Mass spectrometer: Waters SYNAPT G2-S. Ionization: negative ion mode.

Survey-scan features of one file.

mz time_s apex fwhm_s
451.038 612 4.4e3 29
392.985 612 4.1e3 19
314.108 612 3.7e3 23
339.979 613 2.2e4 18
237.186 613 4.8e3 5
607.114 613 3.5e3 64
669.133 613 3.3e3 39
338.145 615 4.6e3 19
260.022 615 4.1e3 19
560.052 616 6.0e3 17
426.140 616 3.7e3 5
326.144 617 3.8e3 38
513.332 618 9.6e3 4
313.239 618 4.3e3 4
365.198 618 3.5e3 4
301.147 619 7.7e3 6
149.097 619 7.5e3 25
302.146 619 3.4e3 37
457.172 620 2.7e4 44
469.136 622 1.1e4 21
337.043 623 6.4e3 39
801.191 623 5.7e3 51
313.182 623 5.0e3 5
227.108 624 7.0e3 5
295.096 624 6.2e3 6
498.324 625 8.0e3 5
438.301 625 6.2e3 4
452.156 625 4.8e3 5
275.050 627 1.4e4 55
277.047 627 5.7e3 53
219.097 628 5.1e3 9
421.055 629 3.7e3 51
524.281 630 3.0e4 6
575.088 630 2.8e4 75
592.270 630 5.1e3 4
357.010 630 3.8e3 62
460.172 630 3.4e3 86
269.058 630 3.2e3 93
334.113 630 3.1e3 18
302.069 631 7.2e3 44
612.335 631 5.7e3 4
245.049 632 2.0e4 27
500.281 632 1.2e4 4
251.039 632 6.7e3 23
564.334 634 1.5e4 5
504.312 634 6.8e3 4
588.334 634 5.4e3 4
430.053 635 7.0e3 109
323.105 635 4.0e3 35
346.171 636 1.4e4 19
315.061 636 8.5e3 5
524.339 637 8.6e3 6
464.317 637 7.3e3 6
489.043 638 3.1e3 49
564.334 641 7.3e3 5
308.880 641 3.7e3 22
315.197 641 3.5e3 8
330.139 642 1.2e4 21
303.128 642 9.1e3 38
504.313 642 3.5e3 4
619.067 643 4.1e3 91
304.886 645 1.1e4 21
299.130 650 3.4e3 6
460.286 652 2.2e4 5
550.355 652 1.9e4 5
490.333 652 1.2e4 5
540.333 652 9.0e3 4
291.037 652 6.9e3 22
480.312 652 3.8e3 4
548.339 653 5.2e3 5
209.085 653 4.9e3 34
528.274 653 4.0e3 5
488.317 653 3.9e3 4
277.112 653 3.8e3 34
357.071 654 9.6e3 5
291.161 658 3.1e4 8
359.149 658 1.1e4 8
265.148 659 1.2e4 29
452.281 660 7.8e3 5
258.006 661 9.8e3 4
336.129 661 6.2e3 27
530.305 662 1.4e4 4
592.299 662 6.3e3 4
712.428 662 5.4e3 4
842.482 662 5.2e3 4
612.265 662 4.9e3 4
394.173 662 4.2e3 31
255.233 662 4.2e3 5
608.322 662 4.0e3 4
247.860 662 3.0e3 25
338.847 663 5.4e3 24
260.887 664 8.4e3 27
566.350 664 5.1e3 4
293.180 665 9.0e3 45
340.844 665 7.8e3 25
245.863 665 6.6e3 24
243.866 665 6.0e3 25
342.841 665 4.0e3 25
116.928 666 4.6e3 183
702.284 667 1.5e4 49
258.890 667 6.4e3 26
724.266 667 5.5e3 51
262.884 667 4.4e3 27
765.072 668 4.1e3 157
629.096 670 8.0e3 113
697.084 670 7.5e3 224
526.250 670 3.6e3 20
393.173 672 7.0e3 200
301.112 672 4.1e3 53
566.349 673 7.2e3 5
506.328 673 4.1e3 5
436.285 674 9.1e3 4
438.300 674 3.4e3 4
516.325 675 1.6e4 5
578.320 675 6.2e3 5
598.285 675 4.3e3 5
277.021 676 4.7e3 37
305.176 679 5.9e3 14
328.159 680 4.8e3 46
250.145 681 2.1e4 4
298.157 681 3.6e3 64
219.106 682 5.9e3 70
412.142 684 1.1e4 32
530.289 685 1.4e4 4
520.260 685 3.9e3 4
598.276 685 3.6e3 4
550.354 686 1.7e4 4
490.332 686 1.2e4 4
542.340 686 7.4e3 4
554.349 687 1.1e4 5
494.328 687 6.5e3 5
639.400 687 6.2e3 5
685.405 687 5.2e3 5
297.153 690 1.9e4 65
452.067 690 7.3e3 12
453.073 691 5.0e3 12
299.259 694 5.8e3 4
858.601 696 3.2e3 21
570.380 697 8.7e3 5
510.358 697 7.8e3 5
338.144 700 1.1e4 49
480.311 701 4.8e3 4
568.365 703 1.4e4 5
508.343 703 7.7e3 4
480.312 713 1.9e4 4
548.300 713 5.2e3 4
558.337 714 1.6e4 5
283.265 714 8.1e3 5
636.353 714 5.9e3 5
640.297 714 5.6e3 5
620.332 714 5.6e3 5
464.318 728 2.2e4 6
532.305 728 5.3e3 5
554.388 732 1.0e4 6
494.366 732 7.0e3 6
212.002 732 3.2e3 246
437.135 738 1.1e4 30
271.230 739 3.9e3 6
395.223 742 3.0e4 4
427.162 742 1.2e4 4
413.201 742 7.2e3 4
283.245 742 6.3e3 4
531.199 742 5.7e3 4
463.211 742 5.2e3 4
599.189 742 4.0e3 4
385.194 742 3.1e3 3
359.118 744 6.1e3 29
595.094 745 4.1e3 30
459.118 746 1.2e4 28
527.106 746 6.6e3 30
353.144 749 3.4e3 5
748.535 752 3.2e3 83
371.222 754 8.0e3 5
403.160 754 3.9e3 5
283.265 756 4.2e3 9
383.191 758 5.0e3 10
329.250 760 4.4e3 5
279.234 763 2.6e4 4
379.159 763 1.4e4 4
347.222 763 1.1e4 4
483.198 763 4.4e3 4
551.186 763 3.7e3 5
779.585 776 1.4e4 61
596.397 777 4.2e3 5
329.249 777 3.7e3 6
536.375 778 4.3e3 5
657.420 785 9.1e3 5
840.611 785 6.2e3 62
725.410 785 3.4e3 5
349.110 791 8.0e3 85
492.348 795 3.4e3 6
355.159 808 1.5e4 7
255.233 808 1.0e4 5
323.221 808 9.5e3 6
459.197 808 4.8e3 7
527.185 808 4.7e3 7
180.923 810 3.2e3 155
775.554 811 4.1e3 74
340.205 816 8.0e3 104
381.175 818 6.1e3 7
281.249 818 5.4e3 6
349.238 818 3.4e3 6
774.550 820 6.9e3 74
407.189 820 5.7e3 99
452.924 825 3.4e3 61
384.937 825 3.1e3 76
874.597 826 6.3e3 11
520.912 826 3.0e3 65
112.985 827 7.1e3 98
864.620 827 3.7e3 33
316.949 828 5.7e3 77
248.961 830 6.8e3 96
174.956 834 2.2e4 14
146.961 834 3.8e3 16
242.944 835 6.4e3 12
378.919 835 4.1e3 13
310.931 835 3.2e3 12
304.915 836 3.8e3 11
293.086 839 5.3e3 49
231.033 840 1.5e4 23
1038.668 840 6.8e3 12
330.175 843 3.3e3 17
577.083 843 3.1e3 19
1074.645 844 3.3e3 13
366.100 844 3.2e3 12
545.245 847 3.9e3 14
687.055 848 3.1e3 17
363.092 849 1.8e4 17
492.068 849 3.8e3 28
553.105 849 3.8e3 17
702.285 850 5.7e3 17
539.154 850 4.0e3 7
459.168 852 1.6e4 15
283.134 852 6.5e3 15
269.058 852 4.3e3 26
485.078 853 1.8e4 19
134.894 853 6.4e3 9
515.089 853 4.3e3 20
327.109 853 4.1e3 25
585.132 854 1.1e4 23
501.073 854 9.9e3 22
571.116 854 8.1e3 20
200.986 854 3.3e3 31
153.868 855 4.0e3 6
219.846 856 5.9e3 5
221.842 856 3.8e3 6
607.114 856 3.5e3 31
255.822 856 3.1e3 5
414.033 857 3.2e3 22
586.135 857 3.1e3 24
491.065 858 1.4e4 31
677.025 858 3.6e3 16
201.802 859 1.1e4 14
619.067 859 9.1e3 19
193.815 859 4.5e3 14
162.839 860 2.9e4 17
164.836 860 9.4e3 17
507.060 860 4.6e3 27
646.086 860 3.4e3 14
523.055 861 3.4e3 25
265.112 863 8.5e3 20
389.043 864 6.5e3 15
487.008 865 5.7e3 16
367.061 865 5.4e3 15
207.837 872 5.7e3 26
205.840 872 5.3e3 26
125.873 875 3.5e3 37
